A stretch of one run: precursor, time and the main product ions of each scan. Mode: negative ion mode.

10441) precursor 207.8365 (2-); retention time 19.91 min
{"peak_list": {"125.8724": 526, "127.8695": 999, "157.8626": 136, "159.8595": 256, "162.8385": 421, "163.8464": 409, "163.9859": 41, "207.8376": 49}}

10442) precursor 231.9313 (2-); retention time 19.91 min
{"peak_list": {"99.9249": 658, "100.9324": 214, "115.9197": 375, "116.9275": 275, "127.8695": 999, "129.9353": 221, "143.9510": 320, "159.8600": 324, "175.9414": 718, "181.8972": 505, "186.9343": 313, "187.9417": 396, "204.8836": 248, "218.6585": 290}}

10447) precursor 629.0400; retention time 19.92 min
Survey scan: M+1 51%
{"peak_list": {"60.9376": 26, "60.9406": 30, "103.0187": 13, "190.0555": 15, "228.9353": 15, "361.7647": 14, "460.9967": 16, "609.0323": 23, "629.0390": 999}}

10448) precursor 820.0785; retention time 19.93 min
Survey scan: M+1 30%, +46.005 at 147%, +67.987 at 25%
{"peak_list": {"74.9752": 113, "170.0225": 157, "203.0779": 126, "219.1021": 645, "820.0739": 999}}

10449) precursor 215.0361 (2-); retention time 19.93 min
{"peak_list": {"122.8938": 38, "125.8725": 999, "126.8806": 78, "153.1286": 36, "157.8626": 301, "159.0428": 35, "166.9927": 48, "170.8709": 37, "182.8596": 102, "186.8972": 31, "194.9876": 79, "219.0926": 46}}

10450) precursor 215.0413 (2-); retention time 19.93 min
{"peak_list": {"122.8936": 51, "125.8724": 999, "126.8800": 75, "157.8624": 284, "159.0424": 42, "166.9917": 38, "170.8706": 39, "182.8591": 89, "186.8974": 35, "194.9872": 56, "219.0907": 39}}

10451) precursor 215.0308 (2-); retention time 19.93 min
{"peak_list": {"122.8929": 53, "125.8724": 999, "126.8805": 58, "157.8627": 286, "166.9926": 42, "170.8705": 37, "182.8583": 71, "194.9872": 68, "219.0938": 48}}

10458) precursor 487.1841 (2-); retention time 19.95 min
{"peak_list": {"56.7126": 67, "60.5848": 112, "62.2573": 67, "69.3072": 72, "73.0397": 730, "85.0394": 111, "116.6326": 67, "173.0583": 107, "219.1071": 258, "259.1071": 999, "310.8004": 69, "332.6222": 68, "466.0478": 62, "487.1809": 557}}

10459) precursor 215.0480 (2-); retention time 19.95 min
{"peak_list": {"122.8936": 43, "125.8724": 999, "126.8804": 86, "157.8626": 269, "166.9922": 43, "170.8704": 35, "182.8586": 131, "186.8981": 31, "194.9879": 74, "219.0923": 53}}

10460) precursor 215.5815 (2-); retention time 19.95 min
{"peak_list": {"125.8724": 999, "126.8802": 80, "157.8626": 288, "170.8701": 44}}

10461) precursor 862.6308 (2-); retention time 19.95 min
{"peak_list": {"60.5832": 262, "60.5863": 294, "63.6110": 260, "74.2287": 275, "116.7907": 247, "123.0124": 250, "135.2915": 244, "171.2272": 285, "213.0146": 395, "219.0741": 999, "337.6537": 253, "367.0197": 309, "480.7405": 275, "731.5724": 269}}

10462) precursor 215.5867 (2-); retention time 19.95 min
{"peak_list": {"125.8724": 999, "126.8802": 72, "157.8625": 273, "170.8698": 41}}

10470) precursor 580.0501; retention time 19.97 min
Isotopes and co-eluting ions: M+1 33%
{"peak_list": {"60.9377": 18, "62.0862": 7, "168.0588": 7, "367.0355": 95, "491.0486": 13, "540.0384": 8, "559.0350": 21, "560.0468": 16, "580.0501": 999}}

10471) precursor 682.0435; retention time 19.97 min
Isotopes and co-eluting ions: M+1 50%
{"peak_list": {"92.9952": 43, "143.0112": 203, "213.0144": 363, "219.0941": 167, "229.0091": 77, "383.0342": 43, "387.0224": 47, "453.0341": 999, "633.9700": 38, "650.0530": 68, "682.0432": 552}}

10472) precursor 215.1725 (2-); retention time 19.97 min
{"peak_list": {"122.8936": 37, "125.8725": 999, "126.8802": 71, "157.8626": 294, "166.9928": 36, "170.8711": 38, "182.8591": 77, "194.9883": 48}}

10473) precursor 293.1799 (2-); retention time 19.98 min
{"peak_list": {"60.5865": 17, "67.6200": 18, "96.9592": 448, "101.5086": 16, "103.9192": 27, "117.6685": 16, "155.4218": 16, "164.8355": 20, "174.6674": 16, "218.9892": 83, "244.9836": 23, "252.9877": 30, "272.9834": 27, "293.1799": 999}}

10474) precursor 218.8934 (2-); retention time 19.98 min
{"peak_list": {"61.9873": 361, "128.8696": 318, "129.8671": 709, "160.8427": 611, "170.9871": 353, "172.8837": 401, "174.9893": 966, "178.9924": 327, "184.8767": 365, "198.9821": 421, "199.0003": 395, "201.8350": 999, "201.8795": 389, "202.8867": 342}}

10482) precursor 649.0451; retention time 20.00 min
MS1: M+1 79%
{"peak_list": {"213.0147": 48, "219.0854": 40, "219.1118": 18, "347.0142": 28, "367.0193": 26, "387.0262": 20, "435.0233": 204, "580.0494": 28, "597.7357": 14, "602.9529": 13, "629.0386": 35, "649.0464": 999}}

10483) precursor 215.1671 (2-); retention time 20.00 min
{"peak_list": {"125.8724": 999, "126.8803": 67, "157.8625": 296, "166.9923": 31, "170.8703": 50, "182.8586": 79, "194.9879": 43}}

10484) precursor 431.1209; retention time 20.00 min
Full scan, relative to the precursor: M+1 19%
{"peak_list": {"60.9425": 129, "60.9456": 55, "66.9171": 49, "152.1237": 48, "173.0584": 407, "199.0375": 552, "231.0106": 90, "231.0749": 999, "259.0735": 61, "365.7291": 57, "376.6942": 58, "390.9933": 88, "411.0066": 193, "431.1233": 184}}

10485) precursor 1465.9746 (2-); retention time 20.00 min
{"peak_list": {"115.8289": 248, "168.0088": 235, "185.3681": 203, "198.4095": 217, "207.8472": 269, "218.8734": 999, "244.8680": 214, "371.7631": 209, "907.5489": 231, "1140.7295": 256}}

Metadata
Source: Danio rerio
Acquired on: Thermo Q Exactive HF-X Orbitrap
This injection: method: reversed phase C18, positive/negative switching, lipidomics; time: 4 weeks; genotype: wild type; material: muscle; chromatography: Reversed phase; ACQUITY UPLC BEH C18 (100 x 2.1mm,1.7um)
Study: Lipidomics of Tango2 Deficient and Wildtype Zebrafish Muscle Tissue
